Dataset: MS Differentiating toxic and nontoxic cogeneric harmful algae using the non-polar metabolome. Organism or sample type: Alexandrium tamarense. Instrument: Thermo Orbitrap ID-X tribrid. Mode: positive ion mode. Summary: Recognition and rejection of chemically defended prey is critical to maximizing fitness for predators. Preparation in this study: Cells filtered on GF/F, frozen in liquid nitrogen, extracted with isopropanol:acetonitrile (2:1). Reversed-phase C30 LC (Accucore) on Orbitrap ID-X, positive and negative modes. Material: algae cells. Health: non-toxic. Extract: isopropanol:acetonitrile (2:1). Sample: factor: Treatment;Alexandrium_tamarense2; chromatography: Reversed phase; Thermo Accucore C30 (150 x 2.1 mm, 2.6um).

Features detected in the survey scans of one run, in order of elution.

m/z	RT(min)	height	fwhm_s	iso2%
891.886	7.97	1.2e6	4	-
865.870	7.97	1.2e6	3	-
1030.880	7.98	3.5e6	3	31
949.795	7.98	2.4e6	4	-
976.833	7.98	1.7e6	4	-
1849.521	7.98	1.6e6	4	81
974.817	7.98	1.3e6	3	-
854.760	7.98	1.1e6	4	-
1112.885	7.98	1.1e6	10	-
575.503	7.98	7.4e5	3	-
1833.527	7.98	6.4e5	4	-
962.817	7.98	5.7e5	5	-
1162.901	7.99	5.1e6	7	-
1823.506	7.99	4.2e6	3	63
1040.864	7.99	2.6e6	4	27
1001.872	7.99	1.1e6	3	-
1829.466	7.99	1.1e6	4	37
1098.849	7.99	7.3e5	4	-
1167.856	7.99	6.5e5	7	-
1873.522	7.99	6.3e5	2	-
1002.848	7.99	5.8e5	3	-
932.770	8.00	1.7e6	5	-
951.741	8.00	1.7e6	4	31
1054.880	8.00	1.6e6	4	21
975.741	8.00	1.2e6	3	-
941.700	8.00	7.5e5	4	-
1014.848	8.00	6.6e5	4	-
963.820	8.00	5.9e5	3	-
478.389	8.01	3.4e6	13	-
1186.901	8.01	1.8e6	7	-
948.803	8.01	1.6e6	3	-
806.724	8.01	1.2e6	7	-
1778.443	8.01	9.6e5	7	78
902.760	8.01	8.2e5	3	-
903.764	8.01	7.6e5	2	-
1273.011	8.02	6.3e5	6	-
1193.872	8.02	5.7e5	9	-
1138.901	8.03	3.3e6	10	-
898.786	8.03	3.1e6	8	-
899.789	8.03	2.8e6	8	-
902.730	8.03	8.5e5	4	-
966.848	8.04	4.5e6	4	-
980.864	8.04	2.7e6	4	-
1702.415	8.04	9.8e5	4	83
1728.430	8.04	9.4e5	3	61
1697.460	8.05	4.3e6	4	69
849.694	8.05	3.8e6	4	-
858.755	8.05	2.5e6	7	-
1600.177	8.05	2.0e6	5	61
1500.124	8.05	1.8e6	6	52
1750.491	8.05	1.5e6	4	24
934.786	8.05	1.2e6	5	-
1801.512	8.05	8.0e5	8	-
901.805	8.05	7.5e5	4	-
1258.995	8.05	6.2e5	7	-
1754.441	8.05	5.8e5	4	-
972.801	8.06	4.9e6	4	29
1671.444	8.06	1.7e6	6	-
1783.512	8.06	1.2e6	4	93
1759.511	8.06	9.3e5	6	71
976.869	8.06	5.1e6	4	16
964.833	8.06	3.5e6	4	-
990.885	8.06	2.8e6	4	31
852.765	8.06	2.1e6	4	-
1809.527	8.06	1.6e6	3	82
911.746	8.06	1.1e6	4	-
934.822	8.06	6.9e5	5	-
1834.531	8.06	6.2e5	2	109
1012.869	8.06	6.2e5	4	-
1092.895	8.06	6.0e5	5	-
1087.873	8.06	5.9e5	12	-
1220.958	8.06	5.9e5	4	-
886.786	8.06	5.7e5	3	-
1040.901	8.07	4.3e6	4	30
1621.429	8.07	2.2e6	3	63
1647.444	8.07	2.1e6	5	-
978.848	8.07	1.9e6	5	-
1140.908	8.07	1.0e6	9	-
826.750	8.07	8.1e5	3	-
900.714	8.07	8.1e5	4	-
1259.998	8.07	6.6e5	8	-
922.843	8.07	6.5e5	3	-
1859.543	8.07	6.2e5	3	61
968.828	8.07	5.9e5	4	-
832.739	8.08	3.7e6	5	16
1721.466	8.08	3.1e6	4	-
961.762	8.08	2.0e6	4	24
984.838	8.08	1.5e6	4	37
859.758	8.08	1.4e6	6	-
1726.463	8.08	1.2e6	3	-
1707.481	8.08	7.6e5	3	79
1270.973	8.08	6.4e5	3	75
1626.384	8.08	5.9e5	2	81
1206.854	8.08	5.5e5	6	-
797.733	8.09	5.3e6	4	-
882.755	8.09	4.5e6	7	22
822.755	8.09	4.3e6	3	17
1733.496	8.09	1.8e6	4	88
1720.466	8.09	1.8e6	4	-
850.786	8.09	1.5e6	4	-
707.634	8.09	1.1e6	4	-
808.754	8.09	1.1e6	5	-
523.472	8.09	9.8e5	6	-
1595.412	8.09	7.8e5	3	-
724.661	8.09	6.8e5	3	-
1158.985	8.09	6.2e5	3	-
1683.481	8.09	6.1e5	3	-
1739.455	8.09	5.8e5	5	-
836.771	8.09	5.7e5	4	-
1571.413	8.10	5.2e6	3	71
1545.397	8.10	5.1e6	3	71
773.663	8.10	3.3e6	4	13
1519.382	8.10	2.0e6	3	65
1550.353	8.10	1.8e6	3	42
1576.368	8.10	1.7e6	3	48
771.718	8.10	1.6e6	3	-
495.441	8.10	1.2e6	4	-
549.488	8.10	9.0e5	6	-
1524.337	8.10	6.4e5	3	-
1066.880	8.10	5.5e5	3	-
929.779	8.12	8.4e5	3	-
1164.914	8.13	2.7e6	13	-
1597.427	8.13	1.5e6	5	80
1482.273	8.13	1.2e6	2	56
878.781	8.13	9.7e5	3	-
928.775	8.13	8.5e5	3	-
973.805	8.13	7.5e5	3	-
1062.870	8.13	6.4e5	13	-
1477.317	8.14	4.3e6	3	60
854.760	8.14	3.7e6	4	18
1451.302	8.14	3.4e6	3	46
901.726	8.14	2.2e6	7	-
1673.456	8.14	1.4e6	9	-
1456.257	8.14	1.1e6	3	-
1020.874	8.14	7.2e5	7	-
980.864	8.15	3.6e6	6	-
1700.478	8.15	2.3e6	3	-
1024.833	8.15	1.7e6	5	-
1585.322	8.15	1.7e6	4	-
1624.447	8.15	1.5e6	5	-
1534.303	8.15	1.4e6	4	55
1776.510	8.15	1.0e6	3	-
849.774	8.15	9.5e5	6	-
1579.364	8.16	5.0e6	3	56
1509.291	8.16	1.8e6	5	35
944.770	8.16	1.6e6	4	-
773.705	8.16	1.5e6	6	-
1726.495	8.16	1.5e6	3	-
924.803	8.16	1.1e6	4	-
742.658	8.16	9.7e5	3	-
1584.319	8.16	8.5e5	5	-
787.720	8.16	7.6e5	4	-
1705.435	8.16	6.6e5	5	-
877.805	8.16	6.4e5	8	-
1063.873	8.16	5.9e5	13	-
1388.176	8.17	4.8e6	4	52
756.690	8.17	3.5e6	6	13
727.638	8.17	3.0e6	4	18
1649.457	8.17	2.0e6	4	47
1553.349	8.17	2.0e6	3	94
1090.904	8.17	1.4e6	5	24
1082.911	8.17	1.3e6	3	-
1068.895	8.17	1.3e6	4	41
1132.926	8.17	1.2e6	4	37
741.654	8.17	1.2e6	6	-
726.643	8.17	1.0e6	5	-
1681.410	8.17	7.5e5	3	-
876.801	8.17	6.8e5	6	-
1878.557	8.17	6.1e5	3	-
1731.425	8.17	5.8e5	3	-
1118.911	8.17	1.9e6	4	52
1003.773	8.17	7.3e5	4	-
933.810	8.17	7.0e5	5	-
742.674	8.18	1.1e6	6	-
884.770	8.18	1.0e6	6	-
1064.885	8.18	7.4e5	9	-
1309.031	8.18	6.5e5	4	-
825.694	8.19	3.1e6	6	19
982.822	8.19	3.1e6	4	41
1508.288	8.19	1.7e6	5	-
1053.788	8.19	9.2e5	4	49
1086.870	8.19	7.4e5	10	-
721.557	8.19	5.7e5	4	-
1202.911	8.20	2.1e6	4	52
894.812	8.20	2.1e6	3	-
932.807	8.20	8.6e5	6	-
1190.932	8.21	3.8e6	8	38
958.822	8.21	3.7e6	4	27
1214.932	8.21	2.8e6	7	-
1140.917	8.21	2.6e6	26	-
1556.367	8.21	1.6e6	4	23
1823.496	8.21	7.1e5	3	45
1794.485	8.22	1.5e6	3	-
1561.322	8.22	1.2e6	3	-
1560.319	8.22	6.7e5	2	-
802.729	8.22	6.4e5	3	-
816.744	8.22	6.2e5	4	-
954.791	8.23	4.6e6	4	30
1088.885	8.23	2.4e6	9	-
1115.904	8.23	1.3e6	20	-
914.818	8.23	8.0e5	6	-
1605.379	8.23	7.6e5	3	81
928.833	8.24	1.8e6	6	-
904.776	8.24	1.8e6	3	-
1733.465	8.24	8.6e5	6	-
1782.476	8.25	1.3e6	6	99
1706.446	8.25	1.1e6	4	-
929.748	8.26	1.9e6	7	-
1089.889	8.26	1.7e6	10	-
573.488	8.26	1.2e6	4	-
975.812	8.26	1.2e6	4	-
913.798	8.26	7.9e5	8	-
943.715	8.26	7.3e5	8	-
1675.476	8.27	5.3e6	4	56
1018.880	8.27	4.2e6	9	33
1853.553	8.27	2.9e6	4	97
1649.460	8.27	1.1e6	4	-
1034.902	8.27	6.9e5	10	-
599.503	8.27	5.6e5	6	-
1166.932	8.28	3.4e6	11	32
978.848	8.28	2.5e6	6	-
173.449	8.28	1.8e6	7	-
577.519	8.28	1.5e6	5	-
1761.527	8.28	1.4e6	4	85
551.503	8.28	1.3e6	4	-
963.812	8.28	1.3e6	4	-
1711.511	8.28	1.2e6	3	-
919.843	8.28	1.2e6	5	-
940.869	8.28	1.0e6	5	-
929.836	8.28	1.0e6	6	-
1699.475	8.28	9.8e5	4	-
1685.496	8.28	9.4e5	3	-
910.786	8.28	8.4e5	7	-
983.876	8.28	8.2e5	6	-
623.504	8.28	7.9e5	4	-
877.784	8.28	7.0e5	6	-
1732.458	8.28	7.0e5	8	-
1809.492	8.28	5.9e5	6	-
951.821	8.29	4.2e6	6	23
1775.507	8.29	3.5e6	4	-
1032.895	8.29	3.0e6	10	-
902.818	8.29	1.0e6	5	-
853.716	8.29	8.4e5	6	-
977.836	8.29	6.8e5	6	-
937.796	8.29	6.0e5	3	-
926.854	8.29	2.0e6	5	25
173.448	8.29	1.9e6	5	-
1735.513	8.29	7.5e5	5	-
1832.493	8.29	7.5e5	7	-
887.780	8.29	7.1e5	6	-
979.852	8.30	1.9e6	6	-
1008.838	8.30	1.9e6	4	29
808.739	8.30	1.7e6	6	-
1756.462	8.30	1.2e6	6	86
875.790	8.30	1.1e6	3	-
964.833	8.30	9.5e5	7	-
1730.446	8.30	6.9e5	5	-
851.710	8.31	3.6e6	8	-
792.781	8.31	2.4e6	3	-
1050.849	8.31	2.2e6	5	29
940.833	8.31	9.1e5	3	-
888.802	8.31	9.1e5	7	-
880.775	8.31	7.1e5	3	-
960.829	8.31	6.6e5	5	-
901.726	8.32	5.0e6	6	20
782.724	8.32	1.4e6	6	-
1806.477	8.32	8.4e5	6	91
1216.948	8.33	5.1e6	9	-
958.822	8.33	3.0e6	5	-
879.886	8.33	1.4e6	3	-
978.885	8.34	2.3e6	4	20
834.755	8.35	1.7e6	6	-
992.900	8.35	1.4e6	4	25
1044.895	8.35	1.3e6	4	35
1221.903	8.35	6.7e5	4	-
1192.948	8.36	4.1e6	7	37
1033.899	8.36	1.8e6	10	-
1869.504	8.36	1.8e6	4	-
979.773	8.36	1.4e6	3	18
1058.911	8.36	1.2e6	4	32
1068.895	8.36	9.8e5	4	22
1868.504	8.36	9.5e5	4	-
913.762	8.36	8.6e5	5	-
828.744	8.36	8.5e5	3	-
953.757	8.37	2.8e6	5	24
1003.773	8.37	1.6e6	4	22
1197.903	8.37	9.0e5	6	31
1082.911	8.37	8.9e5	4	19
886.786	8.37	8.2e5	6	-
1144.939	8.37	7.1e5	8	-
968.770	8.38	1.5e6	3	-
868.739	8.38	1.4e6	2	-
894.755	8.38	1.4e6	3	-
918.755	8.38	1.3e6	3	-
844.740	8.38	6.6e5	6	-
1242.964	8.39	2.6e6	9	37
492.405	8.39	2.1e6	9	-
1095.856	8.39	7.2e5	6	30
413.266	8.39	6.7e5	6	-
1247.919	8.39	5.9e5	5	49
972.802	8.40	1.1e6	4	-
1034.854	8.40	7.8e5	4	26
1147.887	8.40	6.1e5	4	39
1090.901	8.40	2.6e6	14	-
1126.880	8.40	2.4e6	4	35
1027.852	8.40	6.4e5	6	-
994.880	8.41	4.3e6	3	19
929.757	8.41	3.5e6	4	19
1008.896	8.41	2.9e6	3	25
968.864	8.41	2.2e6	4	21
860.770	8.41	1.7e6	10	-
1114.901	8.41	1.7e6	24	-
903.741	8.41	1.6e6	4	20
950.818	8.41	1.2e6	3	-
952.833	8.41	1.0e6	4	-
1070.911	8.41	9.2e5	3	29
1005.788	8.41	8.7e5	3	28
1084.927	8.41	7.9e5	3	30
942.849	8.42	4.5e6	4	-
956.864	8.42	3.0e6	3	-
877.726	8.42	3.0e6	4	20
982.880	8.42	1.3e6	4	25
880.797	8.43	2.4e6	4	-
952.869	8.43	8.3e5	4	-
1703.507	8.44	1.5e6	3	-
820.813	8.44	8.6e5	5	-
1709.466	8.44	5.6e5	2	-
875.781	8.45	2.1e6	4	-
1729.522	8.45	7.7e5	3	-
876.802	8.46	2.6e6	4	14
904.832	8.46	1.2e6	4	-
828.744	8.46	8.5e5	4	-
852.782	8.46	7.2e5	5	-
851.780	8.47	5.4e6	9	4
878.817	8.47	3.1e6	5	-
1677.491	8.47	1.5e6	3	-
804.744	8.47	1.4e6	6	30
864.801	8.47	1.2e6	4	-
750.734	8.47	1.1e6	4	-
1213.032	8.47	9.5e5	3	-
936.802	8.47	8.9e5	7	-
863.781	8.47	8.1e5	4	-
1581.190	8.47	7.8e5	5	-
1659.481	8.47	6.3e5	2	-
1632.431	8.48	3.9e6	4	78
1658.447	8.48	2.3e6	6	77
549.488	8.48	2.0e6	3	-
523.472	8.48	2.0e6	4	-
1219.967	8.48	1.9e6	10	-
910.786	8.48	1.5e6	4	-
577.519	8.48	1.3e6	5	-
895.697	8.48	1.2e6	3	-
1044.895	8.48	6.6e5	5	-
1779.538	8.48	6.4e5	4	107
1024.833	8.49	4.8e6	5	27
1942.522	8.49	1.1e6	4	-
1141.920	8.50	2.3e6	18	-
1606.415	8.50	2.1e6	4	68
1575.445	8.50	1.3e6	3	54
1280.958	8.50	8.1e5	4	71
551.503	8.50	5.9e5	3	-
880.833	8.51	5.3e6	4	23
801.695	8.51	2.6e6	4	20
173.449	8.51	9.2e5	6	-
1688.515	8.51	7.7e5	4	-
1713.527	8.51	6.3e5	4	107
1679.506	8.51	5.3e6	6	68
916.796	8.51	2.3e6	4	22
979.888	8.51	1.1e6	4	-
978.885	8.51	1.1e6	5	-
992.901	8.51	7.9e5	6	-
858.791	8.52	3.4e6	4	21
1684.462	8.52	1.5e6	4	50
1268.979	8.52	1.2e6	9	-
952.869	8.52	1.0e6	4	23
575.503	8.52	8.8e5	4	-
970.879	8.52	8.6e5	3	-
1187.015	8.52	7.1e5	5	-
966.885	8.52	6.8e5	3	-
1145.950	8.52	6.5e5	5	-
1068.916	8.52	6.4e5	4	-
928.869	8.52	6.3e5	4	-
1036.869	8.53	2.7e6	4	38
886.786	8.53	1.2e6	4	-
1118.923	8.53	1.1e6	8	-
906.791	8.53	8.2e5	4	-
173.448	8.53	8.2e5	9	-
895.715	8.53	7.3e5	4	-
1739.543	8.53	6.4e5	3	75
1705.522	8.54	3.3e6	4	96
902.817	8.54	3.2e6	5	26
1731.537	8.54	2.6e6	4	72
930.849	8.54	1.2e6	5	-
1736.492	8.54	7.8e5	4	73
1755.538	8.54	6.6e5	3	71
890.817	8.54	5.6e5	6	-
1710.478	8.55	1.0e6	4	88
776.749	8.55	6.3e5	7	-
1162.995	8.55	6.1e5	9	-
1116.917	8.56	4.2e6	17	-
